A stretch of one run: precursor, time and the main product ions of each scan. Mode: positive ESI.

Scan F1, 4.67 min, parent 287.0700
mass	relative abundance
273.0753	0.174
257.0533	0.098
250.2016	0.380
249.2012	0.117
249.0521	0.427
241.0831	0.137
224.1279	0.135
213.0149	0.089
207.0710	0.135
206.0819	0.111
205.0451	0.098
196.9123	0.109
170.9160	0.107
170.0992	0.129
168.9184	0.200
165.9080	0.123
165.0591	0.162
163.0687	0.152
139.0384	1.000
131.0466	0.102
123.0424	0.240
93.0684	0.104

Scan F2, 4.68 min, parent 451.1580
mass	relative abundance
413.2648	0.058
304.0902	0.099
303.0857	0.460
287.0914	0.179
148.0475	0.112
147.0441	1.000
132.0534	0.076
131.0498	0.741

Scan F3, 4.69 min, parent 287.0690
mass	relative abundance
259.0561	0.136
258.2006	0.221
250.1990	0.296
250.0497	0.225
249.0427	0.556
247.9194	0.188
231.0615	0.314
218.0603	0.178
211.0720	0.162
207.0966	0.235
207.0664	0.270
177.0850	0.296
172.7855	0.219
168.9162	0.241
167.0299	0.166
165.0543	0.251
163.0726	0.536
139.0396	1.000
135.0419	0.188
123.0426	0.265
57.8938	0.148
56.0205	0.158

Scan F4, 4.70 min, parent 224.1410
mass	relative abundance
208.1726	0.102
182.9615	0.045
180.1725	0.068
166.0591	0.107
165.0551	1.000
163.1493	0.047
163.0725	0.105
141.9601	0.064
137.9655	0.040
121.0644	0.241
119.0501	0.042
101.9500	0.203
97.9679	0.075
93.0703	0.373
79.0542	0.057

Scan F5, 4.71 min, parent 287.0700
mass	relative abundance
273.0747	0.053
249.0784	0.076
249.0483	0.129
241.0505	0.080
237.0385	0.051
225.1065	0.063
210.1133	0.086
207.1045	0.065
195.0402	0.050
177.0961	0.085
177.0871	0.253
170.9143	0.066
169.0523	0.047
165.9091	0.111
164.0763	0.136
163.0733	1.000
163.0382	0.126
139.0399	0.319
133.1036	0.073
123.0457	0.087
109.0647	0.049
81.0691	0.073

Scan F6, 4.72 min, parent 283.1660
mass	relative abundance
207.0989	0.242
178.0908	0.125
177.0885	1.000

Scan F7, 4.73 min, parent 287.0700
mass	relative abundance
249.0489	0.374
247.1731	0.085
247.0319	0.064
231.1328	0.073
226.9888	0.066
213.1317	0.070
179.0842	0.110
177.0852	0.418
168.9186	0.165
164.0741	0.235
163.0734	1.000
149.1380	0.096
149.0982	0.118
147.0442	0.099
139.0395	0.722
123.0473	0.291
120.0130	0.073
100.9968	0.071
93.0676	0.067
91.0860	0.072
58.0207	0.067
52.9723	0.066

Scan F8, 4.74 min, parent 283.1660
mass	relative abundance
253.1427	0.040
207.0985	0.230
178.0925	0.082
177.0887	1.000

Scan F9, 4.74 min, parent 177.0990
mass	relative abundance
149.0250	0.199
148.0623	0.127
139.9916	0.135
139.9718	0.071
138.9996	0.158
138.9604	0.095
137.9631	0.233
131.0847	0.100
125.0195	0.169
123.0678	0.110
122.0661	0.091
119.0474	0.073
116.0111	0.113
106.9963	0.108
98.9858	0.232
98.9603	1.000
97.9925	0.199
96.0551	0.426
94.0415	0.144
84.0570	0.111
69.0432	0.645
56.9646	0.145

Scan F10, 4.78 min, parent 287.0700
mass	relative abundance
270.2445	0.108
262.1659	0.113
249.8726	0.266
249.0452	0.379
248.9290	0.130
247.1206	0.145
233.0731	0.123
226.2095	0.123
213.0874	0.115
211.0018	0.117
209.0836	0.149
207.0110	0.112
205.0550	0.157
167.0314	0.323
165.0681	0.128
165.0556	0.130
159.1171	0.106
154.0107	0.140
147.0482	0.281
139.0379	1.000
128.1034	0.126
123.0421	0.382

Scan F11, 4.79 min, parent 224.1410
mass	relative abundance
166.0585	0.113
165.0552	1.000
141.9588	0.048
121.0640	0.239
119.0490	0.052
101.9503	0.209
97.9686	0.092
93.0698	0.307
79.0553	0.081

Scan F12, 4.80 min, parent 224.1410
mass	relative abundance
166.0563	0.103
165.0547	1.000
142.9765	0.045
141.9574	0.044
137.9629	0.042
121.0635	0.307
101.9507	0.236
97.9689	0.053
93.0698	0.255
79.0543	0.086
60.0793	0.048

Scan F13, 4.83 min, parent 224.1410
mass	relative abundance
166.0584	0.112
165.0553	1.000
141.9602	0.045
121.0656	0.221
101.9510	0.273
97.9696	0.077
93.0698	0.338
79.0548	0.089
58.0652	0.043

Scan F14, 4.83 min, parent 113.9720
mass	relative abundance
97.0655	0.286
77.0395	0.947
75.0260	0.428
75.0091	1.000
74.9873	0.696
74.0949	0.428
72.9393	0.497
71.9408	0.250
58.0623	0.625

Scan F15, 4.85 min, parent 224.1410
mass	relative abundance
166.0570	0.085
165.0549	1.000
141.9603	0.063
137.9650	0.046
121.0641	0.238
119.0533	0.042
101.9514	0.271
97.9696	0.072
94.0723	0.059
93.0703	0.395
79.0545	0.078

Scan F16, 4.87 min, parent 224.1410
mass	relative abundance
166.0576	0.083
165.0551	1.000
121.0642	0.306
101.9506	0.239
97.9681	0.096
93.0711	0.286
79.0555	0.121

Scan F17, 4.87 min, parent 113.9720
mass	relative abundance
92.0021	0.194
88.0376	0.124
83.9896	0.398
79.0541	0.239
77.0423	1.000
77.0330	0.126
72.9412	0.247
72.0780	0.504
59.0737	0.283

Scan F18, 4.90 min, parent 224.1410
mass	relative abundance
166.0612	0.100
165.0552	1.000
142.9765	0.049
137.9646	0.043
121.0654	0.290
119.0480	0.068
101.9501	0.297
97.9693	0.126
93.0701	0.358
79.0550	0.071

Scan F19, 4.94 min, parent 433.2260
mass	relative abundance
393.2975	0.054
389.1823	0.338
345.1593	0.061
313.0727	0.065
283.0648	0.076
261.1333	0.077
259.1193	0.065
249.0428	0.053
217.1208	0.046
217.1082	0.218
211.1496	0.050
199.1024	0.059
174.0910	0.058
173.0818	0.256
157.0813	0.055
156.0774	0.070
155.0700	1.000
148.0514	0.060
129.0618	0.048
111.0831	0.054
105.0029	0.054
89.0618	0.051

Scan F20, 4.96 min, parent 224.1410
mass	relative abundance
166.0605	0.049
165.0553	1.000
121.0656	0.288
101.9508	0.205
97.9696	0.043
93.0704	0.303
79.0547	0.061

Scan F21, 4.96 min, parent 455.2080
mass	relative abundance
441.3424	0.075
438.3416	0.066
437.3384	0.246
413.2698	0.244
398.1144	0.146
301.1394	0.167
289.0738	0.116
283.0967	0.073
261.0735	0.064
207.1328	0.079
191.0314	0.064
173.1327	0.078
163.1470	0.122
163.0383	0.075
155.0102	0.074
153.0202	0.293
151.0399	0.070
149.0941	0.106
148.0446	0.111
147.0451	0.544
139.0389	1.000
129.0558	0.092

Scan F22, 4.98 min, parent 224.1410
mass	relative abundance
166.0581	0.139
165.0553	1.000
121.0641	0.323
101.9503	0.177
97.9691	0.078
93.0705	0.312
79.0545	0.083

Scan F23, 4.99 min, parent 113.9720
mass	relative abundance
103.0433	0.380
97.9513	0.455
77.0377	1.000
75.9426	0.900
74.1019	0.820
72.9984	0.450
58.0629	0.700
56.0106	0.460

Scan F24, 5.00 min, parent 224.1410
mass	relative abundance
166.0590	0.136
165.0555	1.000
138.9714	0.053
122.0690	0.054
121.0653	0.363
101.9500	0.239
97.9691	0.057
93.0705	0.351
79.0546	0.123

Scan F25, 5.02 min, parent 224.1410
mass	relative abundance
166.0612	0.082
165.0549	1.000
142.9744	0.046
141.9574	0.072
137.9635	0.046
121.0653	0.387
119.0502	0.058
101.9510	0.213
93.0700	0.355
79.0552	0.067

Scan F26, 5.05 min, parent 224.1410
mass	relative abundance
167.0659	0.041
166.0594	0.081
165.0545	1.000
121.0653	0.268
101.9504	0.161
97.9695	0.044
93.0703	0.321
79.0557	0.088
60.0796	0.042
58.0660	0.042

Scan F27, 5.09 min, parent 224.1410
mass	relative abundance
166.0591	0.088
165.0558	1.000
121.0654	0.255
119.0483	0.045
101.9506	0.294
97.9700	0.077
93.0708	0.257
91.0535	0.044
79.0530	0.108

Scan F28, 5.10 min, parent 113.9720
mass	relative abundance
97.0408	0.100
93.0033	0.129
81.0565	0.267
80.0228	0.112
79.0567	0.131
77.9247	0.113
77.0371	0.636
75.8735	0.131
75.0116	0.125
72.9978	0.140
69.0712	0.210
67.8971	0.148
59.0727	0.329
58.0658	1.000

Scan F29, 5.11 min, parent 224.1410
mass	relative abundance
166.0570	0.103
165.0556	1.000
121.0648	0.226
101.9506	0.240
97.9682	0.046
94.0726	0.041
93.0711	0.213
79.0541	0.056

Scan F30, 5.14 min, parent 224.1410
mass	relative abundance
166.0597	0.083
165.0554	1.000
121.0650	0.281
119.0522	0.043
101.9503	0.227
93.0706	0.287
79.0546	0.065

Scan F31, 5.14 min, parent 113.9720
mass	relative abundance
101.0684	0.353
95.0240	0.382
91.0579	0.540
90.9981	0.303
89.0400	0.250
72.9999	0.750
72.9386	0.619
69.0704	1.000
59.0704	0.460
58.0673	0.908
54.9149	0.645

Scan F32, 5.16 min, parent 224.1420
mass	relative abundance
166.0596	0.136
165.0551	1.000
141.9393	0.043
121.0662	0.264
119.0479	0.047
101.9500	0.250
97.9685	0.058
93.0705	0.325
79.0548	0.083
58.0657	0.040

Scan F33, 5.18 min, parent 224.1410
mass	relative abundance
187.1300	0.108
166.0602	0.098
165.0555	1.000
137.9662	0.065
121.0657	0.282
101.9499	0.279
97.9700	0.057
93.0705	0.291
79.0554	0.076
60.0789	0.043

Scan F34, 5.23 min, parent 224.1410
mass	relative abundance
187.1315	0.103
175.1496	0.045
166.0580	0.110
165.0554	1.000
137.9653	0.043
121.0652	0.312
119.0501	0.055
101.9512	0.280
93.0711	0.275
79.0545	0.063

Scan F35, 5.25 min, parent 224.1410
mass	relative abundance
175.1484	0.058
166.0587	0.149
165.0545	1.000
122.0714	0.045
121.0655	0.246
119.0490	0.094
101.9513	0.207
93.0702	0.368
79.0547	0.076

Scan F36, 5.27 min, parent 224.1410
mass	relative abundance
182.9607	0.060
175.1482	0.052
166.0570	0.113
165.0552	1.000
142.9766	0.056
137.9652	0.044
121.0648	0.320
119.0499	0.060
101.9504	0.194
97.9687	0.052
93.0700	0.327
79.0550	0.055

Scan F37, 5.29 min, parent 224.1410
mass	relative abundance
175.1461	0.048
166.0581	0.079
165.0551	1.000
142.9762	0.042
121.0655	0.341
101.9509	0.173
97.9689	0.043
94.0740	0.049
93.0701	0.305
79.0542	0.091

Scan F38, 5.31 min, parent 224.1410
mass	relative abundance
175.1495	0.085
166.0585	0.091
165.0550	1.000
137.9636	0.041
121.0656	0.333
119.0477	0.058
109.1014	0.048
101.9501	0.263
97.9683	0.050
95.0866	0.042
93.0700	0.364
83.0861	0.042
79.0543	0.116

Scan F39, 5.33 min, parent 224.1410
mass	relative abundance
182.9598	0.052
175.1458	0.045
166.0586	0.081
165.0549	1.000
142.9781	0.062
137.9642	0.048
121.0658	0.275
109.1017	0.070
101.9502	0.269
97.9695	0.043
95.0866	0.075
93.0707	0.403
79.0530	0.134

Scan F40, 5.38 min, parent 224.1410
mass	relative abundance
207.0342	0.068
182.9608	0.045
175.1491	0.042
166.0553	0.061
165.0557	1.000
141.9598	0.044
137.9631	0.041
121.0649	0.337
119.0481	0.047
109.1010	0.048
101.9499	0.225
97.9698	0.047
93.0702	0.341
79.0545	0.112

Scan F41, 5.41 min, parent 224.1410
mass	relative abundance
208.0333	0.103
207.0325	0.183
166.0591	0.113
165.0554	1.000
122.0675	0.051
121.0657	0.278
119.0492	0.051
101.9501	0.221
97.9683	0.066
93.0696	0.278
91.0554	0.041
79.0554	0.068

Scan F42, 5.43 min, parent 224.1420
mass	relative abundance
166.0568	0.072
165.0551	1.000
121.0653	0.229
101.9502	0.177
97.9698	0.045
93.0713	0.241
79.0530	0.072

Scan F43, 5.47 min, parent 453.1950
mass	relative abundance
410.1545	0.182
409.1504	0.787
365.1229	0.150
347.1139	0.041
281.1018	0.207
238.0802	0.078
237.0764	0.521
194.0531	0.046
193.0503	0.423
156.0741	0.083
155.0712	1.000
149.0246	0.044

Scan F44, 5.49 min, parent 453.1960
mass	relative abundance
413.2578	0.046
411.1550	0.059
410.1526	0.199
409.1497	0.764
365.1237	0.178
347.1108	0.055
281.1027	0.192
238.0805	0.076
237.0759	0.551
193.0507	0.407
156.0748	0.108
155.0709	1.000
111.0447	0.057

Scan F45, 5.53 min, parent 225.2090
mass	relative abundance
165.0560	0.139
143.1185	0.326
121.0654	0.051
101.9499	0.058
101.1154	0.076
100.1126	1.000
93.0697	0.047
83.0855	0.126

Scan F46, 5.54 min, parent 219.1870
mass	relative abundance
204.1462	0.233
203.1442	1.000
178.1220	0.280
177.0412	0.078
175.1101	0.041
163.0398	0.220
161.1299	0.041
142.0677	0.044
136.9326	0.697
135.0353	0.043
119.0504	0.158
118.9184	0.079
92.0482	0.075

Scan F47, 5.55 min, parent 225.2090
mass	relative abundance
165.0549	0.148
143.1188	0.300
121.0646	0.041
101.9497	0.042
101.1162	0.065
100.1124	1.000
93.0706	0.067
83.0856	0.102

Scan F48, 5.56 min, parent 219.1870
mass	relative abundance
207.0355	0.055
204.1451	0.077
203.1433	0.598
188.1199	0.067
181.1561	0.041
179.1250	0.058
178.1206	0.227
163.0373	0.191
154.9439	0.079
142.0654	0.040
141.0037	0.053
136.9329	1.000
135.0451	0.051
134.9585	0.102
133.1085	0.046
119.0505	0.227
118.9282	0.057
118.9177	0.070
92.0480	0.099

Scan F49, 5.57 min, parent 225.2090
mass	relative abundance
167.0582	0.045
166.0577	0.129
165.0546	0.687
143.1190	0.441
121.0670	0.180
101.9501	0.159
101.1156	0.118
100.1122	1.000
93.0694	0.415
83.0854	0.139
79.0549	0.059

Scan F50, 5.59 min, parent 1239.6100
mass	relative abundance
1226.5516	0.114
1160.5599	0.053
1069.9574	0.050
856.7527	0.112
839.8859	0.061
747.4282	0.062
641.1275	0.062
638.4008	0.057
632.3946	0.061
626.1683	0.358
625.1562	1.000
602.2341	0.119
601.3979	0.061
541.3720	0.056
489.3779	0.047
449.3374	0.139
396.9278	0.080
309.0753	0.072
303.0666	0.049
289.0717	0.054
259.0826	0.051
127.0354	0.048

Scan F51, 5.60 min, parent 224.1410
mass	relative abundance
166.0582	0.103
165.0554	1.000
143.1181	0.146
142.9773	0.058
122.0694	0.048
121.0653	0.335
101.9500	0.192
101.1139	0.041
100.1123	0.542
93.0704	0.269
79.0541	0.091

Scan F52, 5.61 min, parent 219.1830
mass	relative abundance
203.1426	0.296
178.1237	0.350
163.0727	0.041
163.0424	0.228
154.9408	0.053
142.0647	0.129
136.9312	1.000
134.9544	0.071
133.0996	0.069
128.0615	0.066
119.0498	0.309
118.9205	0.158
117.0722	0.048
101.9493	0.089
79.0226	0.044
60.0822	0.048

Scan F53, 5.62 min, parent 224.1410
mass	relative abundance
166.0566	0.076
165.0543	1.000
143.1174	0.081
121.0647	0.379
101.9492	0.173
100.1119	0.415
93.0706	0.389
79.0547	0.070
58.0643	0.047

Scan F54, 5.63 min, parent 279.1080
mass	relative abundance
259.0474	0.111
253.1906	0.095
221.1225	0.093
221.0918	0.128
203.8843	0.190
201.0434	0.714
200.0028	0.101
197.9252	0.280
197.8993	0.131
197.0389	0.093
195.9280	1.000
195.0915	0.112
193.9277	0.124
177.9216	0.236
156.8909	0.205
153.9132	0.242
137.1292	0.111
127.0129	0.143
119.0478	0.315
109.0816	0.128
99.0424	0.151
83.0531	0.177

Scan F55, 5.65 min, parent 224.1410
mass	relative abundance
166.0572	0.108
165.0551	1.000
143.1171	0.081
121.0649	0.323
101.9510	0.167
100.1124	0.312
93.0688	0.294
79.0536	0.083

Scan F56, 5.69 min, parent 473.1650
mass	relative abundance
431.1245	0.048
430.1194	0.234
429.1179	1.000
386.0942	0.105
385.0909	0.495
341.0663	0.171
193.0506	0.065
149.0242	0.097

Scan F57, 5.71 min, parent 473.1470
mass	relative abundance
473.1434	1.000
456.3541	0.141
455.3511	0.389
445.3667	0.185
437.3346	0.195
429.1155	0.476
428.3636	0.105
427.3558	0.319
409.3428	0.097
397.3088	0.091
386.0957	0.072
385.0916	0.090
341.2499	0.053
319.2287	0.066
293.2094	0.052
259.2048	0.089
247.1675	0.068
189.1687	0.062
151.1505	0.069
149.0252	0.054
135.1161	0.084
123.0788	0.089

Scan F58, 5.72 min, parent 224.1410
mass	relative abundance
166.0612	0.074
165.0551	1.000
143.1185	0.063
121.0648	0.306
101.9499	0.174
100.1127	0.157
93.0694	0.274
79.0540	0.120
60.0805	0.046

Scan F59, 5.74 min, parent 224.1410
mass	relative abundance
166.0584	0.125
165.0548	1.000
143.1166	0.062
137.9619	0.041
121.0653	0.280
101.9504	0.231
100.1127	0.153
93.0702	0.282
79.0540	0.085

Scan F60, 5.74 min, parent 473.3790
mass	relative abundance
455.3502	0.357
445.3652	0.118
437.3335	0.249
430.1171	0.491
429.1189	1.000
427.3774	0.345
394.2637	0.120
386.1027	0.151
385.0886	0.476
352.1417	0.220
352.1259	0.118
351.1371	0.129
341.0656	0.404
315.2266	0.145
259.2415	0.162
234.1055	0.147
199.1455	0.153
191.1352	0.116
190.1704	0.153
188.9978	0.222
144.1410	0.157
88.0762	0.501

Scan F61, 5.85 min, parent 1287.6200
mass	relative abundance
686.4094	0.126
685.4075	0.196
627.1597	0.060
626.1608	0.249
625.1586	1.000
419.3300	0.047

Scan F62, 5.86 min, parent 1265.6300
mass	relative abundance
673.3937	0.270
613.3710	0.231
555.3834	0.273
537.3740	0.180
515.3724	0.453
498.3642	0.316
497.3625	1.000
479.3515	0.340
455.3505	0.390
438.3437	0.302
437.3399	0.916
425.3414	0.259
420.3340	0.236
419.3306	0.630
407.3312	0.384
339.0923	0.873
321.0812	0.223
309.0830	0.249
295.1018	0.285
273.0616	0.192
163.0601	0.468
131.0498	0.179

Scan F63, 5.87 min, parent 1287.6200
mass	relative abundance
686.4124	0.107
685.4087	0.177
626.1589	0.270
625.1584	1.000
437.3434	0.044

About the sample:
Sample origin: Camellia sinensis
Material: green tea
Project: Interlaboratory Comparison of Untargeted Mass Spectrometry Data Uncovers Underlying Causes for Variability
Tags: natural products, green tea, comparison
